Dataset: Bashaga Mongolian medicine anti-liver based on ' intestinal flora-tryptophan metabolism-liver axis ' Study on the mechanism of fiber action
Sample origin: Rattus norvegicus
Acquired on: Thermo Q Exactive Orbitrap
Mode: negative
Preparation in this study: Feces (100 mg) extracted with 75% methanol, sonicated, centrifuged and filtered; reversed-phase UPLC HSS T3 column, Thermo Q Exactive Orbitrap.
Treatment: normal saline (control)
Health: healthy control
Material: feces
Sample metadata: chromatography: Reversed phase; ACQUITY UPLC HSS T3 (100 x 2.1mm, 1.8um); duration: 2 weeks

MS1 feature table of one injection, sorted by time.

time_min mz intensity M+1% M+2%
6.33 801.3760 8.6e4 - -
6.33 341.2695 8.6e4 - -
6.33 513.2886 5.7e4 - -
6.33 395.2105 5.5e4 - -
6.33 278.8531 5.0e4 - -
6.33 494.3200 3.8e4 - -
6.36 482.3274 4.5e5 37 -
6.36 603.2622 3.6e5 29 -
6.36 212.8841 3.5e5 - -
6.36 545.3232 2.5e5 - -
6.36 467.2469 2.0e5 - -
6.36 482.2948 2.0e5 - -
6.36 557.2572 1.8e5 - -
6.36 477.3585 1.8e5 18 -
6.36 345.2103 1.8e5 - -
6.36 618.1730 1.7e5 - -
6.36 435.2751 1.6e5 17 -
6.36 389.2001 1.5e5 - -
6.36 620.1697 1.4e5 - -
6.36 537.3248 1.4e5 - -
6.36 308.8641 1.3e5 - -
6.36 297.8271 1.3e5 - -
6.36 620.2504 1.2e5 - -
6.36 191.1069 1.0e5 - -
6.36 671.2497 9.1e4 - -
6.36 337.1691 8.5e4 - -
6.36 495.2787 8.2e4 - -
6.36 241.9115 8.1e4 - -
6.36 489.1945 5.9e4 - -
6.36 467.3007 5.6e4 - -
6.36 263.8660 4.5e4 - -
6.36 225.1492 4.1e4 - -
6.36 565.3738 2.2e4 - -
6.40 188.8939 3.2e5 - -
6.40 877.5327 1.7e5 - -
6.40 469.2956 1.6e5 - -
6.40 166.8908 1.6e5 - -
6.40 193.8149 1.4e5 - -
6.40 538.3169 1.4e5 - -
6.40 199.8861 1.3e5 - -
6.40 266.1034 1.3e5 - -
6.40 539.2999 9.8e4 - -
6.40 584.1929 8.9e4 - -
6.40 307.1915 7.6e4 - -
6.40 356.0468 6.9e4 - -
6.40 591.1543 6.3e4 - -
6.40 637.4302 5.8e4 - -
6.40 127.0137 5.7e4 - -
6.40 602.2535 5.3e4 - -
6.40 344.8646 4.7e4 - -
6.40 158.8457 2.5e4 - -
6.40 100.9521 1.9e4 - -
6.40 279.8608 1.9e4 - -
6.40 285.2071 1.7e4 - -
6.43 584.2126 2.8e5 24 60
6.43 622.1866 2.4e5 35 -
6.43 620.1910 2.3e5 - -
6.43 507.3326 1.9e5 43 -
6.43 487.3427 1.5e5 - -
6.43 176.8360 1.4e5 - -
6.43 611.2299 1.3e5 - -
6.43 425.2909 1.2e5 - -
6.43 325.1843 7.4e4 - -
6.43 724.3835 7.1e4 - -
6.43 523.2721 5.6e4 - -
6.43 325.1656 5.6e4 - -
6.43 608.2176 5.6e4 - -
6.43 513.3430 5.5e4 - -
6.43 214.8904 4.8e4 - -
6.43 249.8918 4.7e4 - -
6.43 638.2486 4.7e4 - -
6.43 529.2836 2.4e4 - -
6.43 540.3622 2.0e4 - -
6.47 641.4633 4.2e5 40 -
6.47 445.2960 2.9e5 30 -
6.47 209.9484 2.7e5 - -
6.47 482.2523 2.0e5 - -
6.47 449.2910 8.7e4 - -
6.47 259.8162 8.5e4 - -
6.47 455.2807 7.6e4 - -
6.47 262.8582 7.2e4 - -
6.47 196.9257 6.8e4 - -
6.47 211.9461 4.6e4 - -
6.47 282.8411 4.4e4 - -
6.47 481.3535 3.5e4 - -
6.51 497.2944 2.2e5 36 -
6.51 221.8419 1.1e5 - -
6.51 341.8362 6.0e4 - -
6.51 671.3368 5.8e4 - -
6.51 182.9185 5.0e4 - -
6.51 370.8390 4.8e4 - -
6.51 201.9056 4.2e4 - -
6.51 119.9457 3.9e4 - -
6.51 205.9226 3.6e4 - -
6.51 329.2333 3.6e4 - -
6.51 326.9034 3.4e4 - -
6.51 495.3111 3.0e4 - -
6.51 189.9306 2.5e4 - -
6.51 253.8429 1.7e4 - -
6.54 391.2159 3.1e5 30 -
6.54 241.2164 2.2e5 - -
6.54 606.1740 1.9e5 - -
6.54 544.2654 1.2e5 - -
6.54 899.5138 1.1e5 - -
6.54 528.1579 1.1e5 - -
6.54 576.2034 8.5e4 - -
6.54 623.1645 7.2e4 - -
6.54 169.8866 6.4e4 - -
6.54 225.8969 6.1e4 - -
6.54 450.3307 5.9e4 - -
6.54 147.9409 5.7e4 - -
6.54 501.3219 5.4e4 - -
6.54 173.9253 5.3e4 - -
6.54 467.3375 5.1e4 - -
6.54 188.9120 4.6e4 - -
6.58 537.2892 2.4e5 41 -
6.58 242.8998 2.1e5 - -
6.58 555.1768 2.0e5 26 -
6.58 581.1688 1.9e5 43 -
6.58 509.2964 1.9e5 - -
6.58 493.3536 1.6e5 - -
6.58 178.9150 1.6e5 - -
6.58 684.1163 1.0e5 - -
6.58 496.2216 9.5e4 - -
6.58 568.2196 9.3e4 - -
6.58 263.1653 9.0e4 - -
6.58 543.2578 6.9e4 - -
6.58 574.2372 6.4e4 - -
6.58 579.1896 5.6e4 - -
6.58 349.8670 5.5e4 - -
6.58 275.9060 5.4e4 - -
6.58 643.4714 5.2e4 - -
6.58 472.8335 5.1e4 - -
6.58 316.8147 4.3e4 - -
6.58 229.8739 3.1e4 - -
6.58 216.8531 3.0e4 - -
6.61 473.3636 3.5e5 - -
6.61 515.3590 3.2e5 - -
6.61 257.8191 1.9e5 - -
6.61 345.2104 1.8e5 - -
6.61 549.3443 1.5e5 - -
6.61 371.1897 1.1e5 - -
6.61 487.3064 1.0e5 - -
6.61 501.2825 9.1e4 - -
6.61 217.8651 9.0e4 - -
6.61 443.2800 7.1e4 - -
6.61 148.9178 5.1e4 - -
6.61 210.9494 4.1e4 - -
6.65 415.2703 2.9e5 - -
6.65 207.8361 2.0e5 - -
6.65 723.3799 1.9e5 - -
6.65 247.8922 1.7e5 - -
6.65 226.8236 1.4e5 - -
6.65 215.8680 1.2e5 - -
6.65 242.8871 8.0e4 - -
6.65 489.3587 7.8e4 - -
6.65 209.1905 6.0e4 - -
6.65 161.8488 6.0e4 - -
6.65 685.3641 5.6e4 - -
6.65 226.9086 5.3e4 - -
6.65 525.2882 3.9e4 - -
6.65 476.7759 2.8e4 - -
6.65 203.8552 2.8e4 - -
6.69 588.3307 4.0e5 - -
6.69 324.8461 2.8e5 - -
6.69 515.3046 2.5e5 29 -
6.69 157.8619 7.2e4 - -
6.69 393.2651 7.2e4 - -
6.69 511.2738 6.7e4 - -
6.69 234.8555 6.5e4 - -
6.69 259.8774 6.2e4 - -
6.69 143.9379 5.2e4 - -
6.69 182.8959 4.9e4 - -
6.69 246.8641 4.7e4 - -
6.69 271.2278 4.7e4 - -
6.69 567.3894 3.5e4 - -
6.72 485.3272 2.7e5 35 -
6.72 285.2070 2.4e5 - -
6.72 347.2229 1.4e5 - -
6.72 735.4450 1.2e5 - -
6.72 469.2953 7.8e4 - -
6.72 579.3302 6.3e4 - -
6.72 561.2560 6.0e4 - -
6.76 457.3320 3.5e5 37 -
6.76 265.2173 2.9e5 - -
6.76 123.9008 1.4e5 - -
6.76 524.2782 1.3e5 - -
6.76 491.3382 1.3e5 - -
6.76 179.8410 9.2e4 - -
6.76 328.0522 8.5e4 - -
6.76 385.2232 6.0e4 - -
6.79 180.9181 4.8e5 - -
6.79 449.2440 4.6e5 - -
6.79 134.8637 4.5e5 - -
6.79 487.1016 4.0e5 - -
6.79 643.3230 3.4e5 29 -
6.79 500.2784 3.3e5 - -
6.79 164.8351 3.2e5 - -
6.79 637.1400 3.2e5 - -
6.79 539.2160 2.7e5 - -
